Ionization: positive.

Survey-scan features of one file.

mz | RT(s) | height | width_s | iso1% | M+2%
112.012 | 130 | 5.3e2 | 7 | 6 | -
245.926 | 130 | 4.9e2 | 7 | - | -
382.925 | 130 | 4.7e2 | 5 | - | -
143.007 | 130 | 3.7e2 | 5 | - | -
144.004 | 130 | 3.0e2 | 5 | - | -
124.980 | 130 | 2.8e2 | 5 | - | -
239.461 | 130 | 2.8e2 | 4 | - | -
142.766 | 130 | 2.5e2 | 5 | - | -
142.865 | 130 | 2.4e2 | 4 | - | -
401.919 | 130 | 2.2e2 | 4 | - | -
292.936 | 130 | 3.3e2 | 6 | - | -
146.061 | 137 | 3.1e2 | 7 | 14 | -
226.066 | 140 | 3.2e2 | 3 | 14 | -
166.080 | 149 | 8.3e2 | 4 | - | -
120.077 | 149 | 5.1e2 | 4 | 11 | -
240.038 | 150 | 1.4e3 | 2 | - | -
241.046 | 150 | 3.1e2 | 3 | 21 | -
384.108 | 155 | 3.1e2 | 3 | - | -
220.113 | 158 | 2.7e2 | 4 | - | -
100.506 | 163 | 2.6e2 | 49 | - | -
536.014 | 167 | 6.9e2 | 4 | 23 | 53
400.139 | 167 | 3.5e2 | 4 | 18 | 14
188.106 | 167 | 3.5e2 | 4 | 16 | 9
220.078 | 167 | 3.0e2 | 4 | - | -
238.089 | 168 | 3.7e2 | 4 | - | -
192.138 | 168 | 3.5e2 | 3 | 13 | -
319.121 | 168 | 2.3e2 | 3 | - | -
319.130 | 171 | 3.1e2 | 3 | - | -
335.105 | 171 | 2.3e2 | 3 | 17 | 14
353.067 | 172 | 2.5e2 | 3 | - | -
287.996 | 175 | 2.8e2 | 3 | 14 | -
246.969 | 175 | 2.2e2 | 3 | 13 | 51
437.014 | 175 | 2.0e2 | 2 | - | -
115.962 | 177 | 3.1e2 | 49 | - | -
485.112 | 180 | 4.4e2 | 3 | - | -
477.970 | 181 | 1.6e3 | 7 | - | -
475.972 | 181 | 2.7e2 | 6 | - | -
395.008 | 181 | 2.6e2 | 6 | - | -
342.095 | 182 | 1.4e3 | 4 | 21 | 15
536.122 | 182 | 6.6e2 | 3 | 26 | 19
374.069 | 182 | 2.9e2 | 4 | - | -
763.147 | 182 | 2.2e2 | 3 | 33 | 37
577.061 | 182 | 2.2e2 | 4 | 29 | 55
899.025 | 182 | 2.1e2 | 3 | 35 | 73
180.045 | 183 | 1.2e3 | 4 | 14 | 13
324.085 | 183 | 1.0e3 | 5 | 18 | -
162.037 | 183 | 5.7e2 | 5 | 15 | 13
132.045 | 183 | 5.0e2 | 4 | 8 | 6
114.036 | 183 | 2.2e2 | 3 | - | -
479.967 | 184 | 9.1e2 | 7 | 23 | 27
802.111 | 185 | 9.0e2 | 2 | 32 | 57
188.067 | 188 | 4.4e2 | 3 | 18 | -
205.093 | 188 | 2.9e2 | 3 | - | -
100.506 | 192 | 2.9e2 | 15 | - | -
115.962 | 195 | 3.1e2 | 14 | 10 | -
143.957 | 195 | 2.4e2 | 13 | - | -
550.028 | 198 | 1.2e3 | 6 | 26 | 50
234.094 | 198 | 4.0e2 | 6 | - | -
308.023 | 198 | 3.6e2 | 5 | - | -
470.074 | 198 | 2.9e2 | 4 | - | -
467.065 | 198 | 2.7e2 | 6 | - | -
1043.137 | 198 | 7.5e2 | 3 | 43 | 73
963.182 | 198 | 3.7e2 | 3 | 45 | 67
798.119 | 198 | 2.4e2 | 3 | - | -
1041.141 | 198 | 1.9e2 | 3 | - | -
907.262 | 199 | 1.8e3 | 2 | 41 | 33
415.157 | 199 | 1.3e3 | 3 | - | -
416.152 | 199 | 9.0e2 | 3 | 20 | -
253.104 | 199 | 8.9e2 | 3 | - | -
381.132 | 199 | 8.1e2 | 3 | 25 | 15
254.100 | 199 | 6.4e2 | 3 | 19 | -
184.111 | 199 | 4.8e2 | 3 | - | -
987.220 | 199 | 4.4e2 | 2 | 42 | 43
494.109 | 199 | 2.8e2 | 3 | - | -
185.118 | 199 | 2.4e2 | 3 | - | -
202.113 | 199 | 1.5e3 | 2 | - | -
203.124 | 199 | 4.4e2 | 4 | - | -
548.027 | 199 | 4.2e2 | 6 | - | -
862.212 | 199 | 3.8e2 | 3 | 42 | 31
998.085 | 200 | 2.6e2 | 4 | 43 | 74
207.054 | 200 | 6.6e2 | 4 | 16 | 7
369.104 | 200 | 4.2e2 | 4 | 18 | -
504.979 | 201 | 5.5e2 | 4 | 24 | 51
130.062 | 201 | 5.5e2 | 4 | 16 | -
249.082 | 205 | 3.3e2 | 3 | - | -
1537.356 | 220 | 3.2e2 | 3 | 124 | -
595.154 | 221 | 3.8e3 | 3 | 35 | 10
433.102 | 221 | 2.2e3 | 4 | 28 | 7
797.134 | 221 | 5.8e2 | 3 | 41 | 55
769.166 | 221 | 5.6e2 | 3 | 78 | -
763.199 | 221 | 3.1e2 | 3 | 38 | -
530.051 | 221 | 2.4e2 | 4 | 33 | 50
440.142 | 221 | 2.3e2 | 3 | - | -
843.140 | 221 | 2.1e2 | 3 | 37 | 65
1229.237 | 221 | 2.0e2 | 2 | - | -
651.078 | 221 | 2.9e2 | 4 | 26 | 50
197.047 | 221 | 2.3e2 | 3 | - | -
741.211 | 222 | 8.6e3 | 4 | 54 | 16
491.990 | 224 | 2.2e2 | 3 | - | -
207.060 | 226 | 2.3e2 | 3 | - | -
143.957 | 227 | 2.3e2 | 88 | - | -
469.149 | 228 | 2.2e2 | 3 | 35 | -
456.142 | 228 | 2.1e2 | 3 | 25 | -
308.107 | 228 | 2.0e2 | 3 | - | -
330.024 | 229 | 6.1e2 | 3 | 17 | 45
399.112 | 232 | 1.1e3 | 3 | 23 | 9
534.989 | 232 | 8.7e2 | 3 | 25 | 54
160.071 | 232 | 8.5e2 | 4 | 19 | -
237.064 | 232 | 7.1e2 | 3 | - | -
319.136 | 232 | 3.1e2 | 3 | - | -
291.167 | 235 | 2.1e2 | 3 | 19 | -
207.133 | 237 | 4.2e2 | 3 | 17 | -
382.138 | 245 | 2.8e2 | 4 | 24 | -
382.134 | 245 | 2.9e2 | 4 | 23 | -
172.093 | 246 | 4.0e2 | 3 | 9 | -
554.165 | 246 | 2.6e2 | 2 | - | -
663.133 | 247 | 2.3e2 | 3 | 30 | 53
709.042 | 248 | 4.6e2 | 2 | 34 | 49
380.017 | 248 | 4.3e2 | 3 | - | -
338.994 | 248 | 2.4e2 | 4 | - | -
194.048 | 248 | 2.3e2 | 3 | - | -
211.057 | 248 | 2.2e2 | 3 | 10 | -
231.971 | 249 | 2.8e2 | 5 | - | -
424.008 | 249 | 2.3e2 | 3 | - | -
595.143 | 252 | 8.8e3 | 3 | - | -
596.159 | 252 | 4.0e3 | 3 | 31 | 7
433.102 | 252 | 1.6e3 | 3 | 24 | -
1245.229 | 252 | 4.3e2 | 3 | 56 | 58
623.108 | 252 | 3.7e2 | 3 | 60 | -
977.146 | 252 | 2.2e2 | 3 | 48 | 57
973.197 | 253 | 4.2e2 | 3 | 48 | 68
701.166 | 253 | 2.9e2 | 2 | 44 | -
705.108 | 253 | 2.0e2 | 4 | 31 | -
379.046 | 253 | 3.1e2 | 4 | - | -
382.124 | 265 | 3.1e3 | 2 | - | -
383.135 | 265 | 1.1e3 | 3 | 40 | 9
160.042 | 265 | 2.0e2 | 3 | - | -
115.962 | 267 | 3.3e2 | 88 | - | -
207.135 | 269 | 4.0e2 | 4 | 20 | -
347.160 | 272 | 4.8e2 | 3 | - | -
717.135 | 272 | 2.5e2 | 4 | - | -
580.163 | 273 | 5.4e3 | 4 | 30 | 6
433.091 | 273 | 5.0e3 | 3 | - | -
434.109 | 273 | 2.1e3 | 4 | 21 | 4
1213.241 | 273 | 7.2e2 | 3 | 61 | 60
530.051 | 273 | 6.8e2 | 5 | 30 | 53
676.108 | 273 | 6.0e2 | 4 | 35 | 47
1791.403 | 273 | 4.4e2 | 3 | 100 | 88
579.736 | 273 | 4.3e2 | 2 | - | -
1067.185 | 273 | 4.1e2 | 3 | 53 | 62
287.050 | 273 | 2.9e2 | 4 | 17 | -
681.087 | 273 | 2.8e2 | 4 | 36 | 49
571.076 | 273 | 2.7e2 | 5 | 29 | 56
1211.238 | 273 | 2.5e2 | 3 | 49 | -
674.105 | 273 | 2.2e2 | 4 | - | -
528.052 | 273 | 2.1e2 | 4 | - | -
601.147 | 273 | 2.0e2 | 4 | 33 | -
503.182 | 276 | 2.6e2 | 3 | 32 | -
783.299 | 279 | 2.3e2 | 3 | 43 | 17
346.994 | 283 | 3.8e2 | 4 | 19 | -
355.112 | 285 | 3.2e2 | 4 | - | -
111.016 | 288 | 2.2e2 | 3 | - | -
903.137 | 289 | 3.4e2 | 3 | - | -
319.021 | 290 | 4.6e2 | 3 | 15 | -
805.122 | 290 | 3.5e2 | 3 | - | -
226.077 | 290 | 2.5e2 | 4 | - | -
603.053 | 290 | 2.1e2 | 4 | - | -
1077.149 | 290 | 2.2e3 | 4 | 47 | 53
207.042 | 290 | 2.2e3 | 3 | - | -
647.112 | 290 | 1.6e3 | 3 | 32 | 11
340.067 | 290 | 1.4e3 | 5 | - | -
208.065 | 290 | 1.2e3 | 5 | - | -
225.067 | 290 | 1.2e3 | 3 | - | -
207.401 | 290 | 1.1e3 | 3 | - | -
1075.149 | 290 | 9.1e2 | 3 | 54 | -
207.476 | 290 | 8.8e2 | 3 | - | -
341.076 | 290 | 8.2e2 | 3 | 21 | 5
1417.229 | 290 | 6.8e2 | 3 | 63 | 61
703.136 | 290 | 6.7e2 | 4 | 32 | -
323.068 | 290 | 6.7e2 | 3 | 22 | -
339.062 | 290 | 6.7e2 | 3 | - | -
175.034 | 290 | 5.6e2 | 5 | 15 | -
207.977 | 290 | 5.2e2 | 3 | - | -
208.390 | 290 | 4.5e2 | 3 | - | -
681.153 | 290 | 4.0e2 | 3 | 31 | -
1070.148 | 290 | 3.5e2 | 3 | 59 | 30
679.137 | 290 | 2.8e2 | 3 | 49 | -
1415.227 | 290 | 2.7e2 | 3 | 65 | -
373.069 | 290 | 2.4e2 | 6 | - | -
695.136 | 290 | 2.2e2 | 3 | 51 | -
207.800 | 290 | 2.1e2 | 3 | - | -
355.060 | 291 | 3.5e2 | 3 | - | -
771.090 | 291 | 2.0e2 | 4 | 41 | -
394.034 | 291 | 6.7e2 | 6 | - | -
438.023 | 291 | 5.1e2 | 9 | - | -
440.021 | 291 | 2.4e2 | 8 | - | -
353.009 | 292 | 3.9e2 | 5 | 18 | 48
396.030 | 292 | 3.0e2 | 6 | - | -
231.971 | 293 | 3.2e2 | 9 | - | -
561.149 | 294 | 4.4e2 | 4 | 29 | -
